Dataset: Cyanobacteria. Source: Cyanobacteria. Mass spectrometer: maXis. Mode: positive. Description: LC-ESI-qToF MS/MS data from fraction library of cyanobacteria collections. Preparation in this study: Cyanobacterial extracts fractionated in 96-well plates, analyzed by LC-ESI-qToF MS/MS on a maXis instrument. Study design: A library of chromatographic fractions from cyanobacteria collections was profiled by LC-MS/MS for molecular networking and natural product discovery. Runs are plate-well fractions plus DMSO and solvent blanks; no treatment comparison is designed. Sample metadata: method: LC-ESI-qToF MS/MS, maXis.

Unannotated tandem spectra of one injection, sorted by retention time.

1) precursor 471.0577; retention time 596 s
big peaks, over 30%: m/z 327.242	327.749	413.277	286.036	300.091	197.218	188.123	252.925	329.128	132.997

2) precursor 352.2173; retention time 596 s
big peaks, over 30%: m/z 333.277	301.143	302.239	129.077	283.270	282.343	349.180	350.191	167.140	304.235

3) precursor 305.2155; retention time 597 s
big peaks, over 30%: m/z 302.735	303.123	302.257	238.912	261.188	167.995	202.872	231.079	150.944	163.958

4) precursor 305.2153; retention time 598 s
big peaks, over 30%: m/z 303.233	302.738	188.065	127.039	170.114	224.039	159.114	212.231	210.094	261.242

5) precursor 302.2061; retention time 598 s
big peaks, over 30%: m/z 283.267	237.219	135.118	232.979	170.132	238.224	137.132	284.273	243.197	278.159

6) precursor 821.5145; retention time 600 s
big peaks, over 30%: m/z 431.164	430.244	413.262	429.238	227.076	226.951	817.635	133.088	227.153	566.892

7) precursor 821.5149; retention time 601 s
big peaks, over 30%: m/z 429.237	226.948	371.163	413.265	280.267	434.309	374.283	632.774	373.271	185.108

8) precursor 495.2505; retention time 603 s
big peaks, over 30%: m/z 413.265	108.093	288.917	273.949	492.536	160.990	158.966	476.236
mid-size peaks, 5 to 30%: m/z 105.038	163.112

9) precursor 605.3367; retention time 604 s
big peaks, over 30%: m/z 317.111	335.118	483.135	550.329	353.129	204.981	577.380	149.024	549.829	371.136

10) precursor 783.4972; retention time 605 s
big peaks, over 30%: m/z 393.296	413.264	394.300
mid-size peaks, 5 to 30%: m/z 390.255	414.266	301.137	297.184	415.278	605.406
small peaks, up to 5%: m/z 159.111

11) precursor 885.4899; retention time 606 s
big peaks, over 30%: m/z 495.299	413.265	496.303
mid-size peaks, 5 to 30%: m/z 414.267	473.101	226.951	498.238	492.561	883.573	475.097

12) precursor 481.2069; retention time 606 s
big peaks, over 30%: m/z 413.267
mid-size peaks, 5 to 30%: m/z 414.269
small peaks, up to 5%: m/z 180.013

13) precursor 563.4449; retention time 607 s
big peaks, over 30%: m/z 173.077	226.949	235.129	413.263	362.925
mid-size peaks, 5 to 30%: m/z 561.385	430.909	277.180	559.798	236.133

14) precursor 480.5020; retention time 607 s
big peaks, over 30%: m/z 413.266	414.271
mid-size peaks, 5 to 30%: m/z 478.784	441.288	226.257	335.333	242.282	438.363	189.139	188.152

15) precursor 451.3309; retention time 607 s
big peaks, over 30%: m/z 413.265	414.268
mid-size peaks, 5 to 30%: m/z 407.315	243.942	302.889	232.108	429.800	363.250	412.666	449.313

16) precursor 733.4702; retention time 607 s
big peaks, over 30%: m/z 226.950	392.958	496.369	288.924	232.135	264.093	311.928	723.822	301.149	201.191

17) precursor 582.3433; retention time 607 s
big peaks, over 30%: m/z 580.353	579.350	226.952	273.123	311.928	329.705	151.083	362.261	413.266	538.322

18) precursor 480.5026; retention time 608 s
big peaks, over 30%: m/z 413.266	328.755	478.331	115.081
mid-size peaks, 5 to 30%: m/z 441.295	328.251	414.267	205.122	337.261	173.056

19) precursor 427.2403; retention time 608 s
big peaks, over 30%: m/z 226.951	392.815	425.455	331.217	315.157
mid-size peaks, 5 to 30%: m/z 189.100	288.923	368.219	381.091	211.070

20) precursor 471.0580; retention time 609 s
big peaks, over 30%: m/z 427.281	469.279	428.283	226.948
mid-size peaks, 5 to 30%: m/z 469.375	268.022	468.261	315.240	270.001	116.053

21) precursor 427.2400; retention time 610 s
big peaks, over 30%: m/z 226.947	425.327	424.283	217.082	154.999	345.218	178.965	299.167	366.363	339.137

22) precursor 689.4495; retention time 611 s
big peaks, over 30%: m/z 687.454	544.564	206.093	450.271	185.151	150.133	554.856	158.967	289.188	301.143

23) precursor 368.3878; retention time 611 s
big peaks, over 30%: m/z 350.267	161.058	349.301	145.826	135.116	232.975	301.149	366.138	281.248	224.093

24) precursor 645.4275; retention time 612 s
big peaks, over 30%: m/z 643.363	142.937	645.428	473.153	363.155	187.037	323.186	642.455	287.079	288.918

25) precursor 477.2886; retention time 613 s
big peaks, over 30%: m/z 475.294	475.090	475.332	436.352	477.285	197.128	413.270	441.267	307.195	425.271

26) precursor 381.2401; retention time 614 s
big peaks, over 30%: m/z 243.946	158.962	226.946	199.130	323.168	158.986	179.183	379.249	311.096	174.935

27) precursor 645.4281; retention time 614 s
big peaks, over 30%: m/z 226.950	472.099	200.951	436.286	246.128	264.931	643.356	473.824	149.125	226.796

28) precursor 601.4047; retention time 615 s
big peaks, over 30%: m/z 599.337	149.144	387.305	207.142	262.933	197.967	418.881	598.399	257.106	598.894

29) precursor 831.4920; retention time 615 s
big peaks, over 30%: m/z 427.279	428.284
mid-size peaks, 5 to 30%: m/z 413.261	829.525	226.956	288.919	242.925	386.831	356.924	391.168

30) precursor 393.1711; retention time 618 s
big peaks, over 30%: m/z 149.021	391.191	167.047	225.064
mid-size peaks, 5 to 30%: m/z 129.984	308.959	150.030	259.123	141.022	149.084
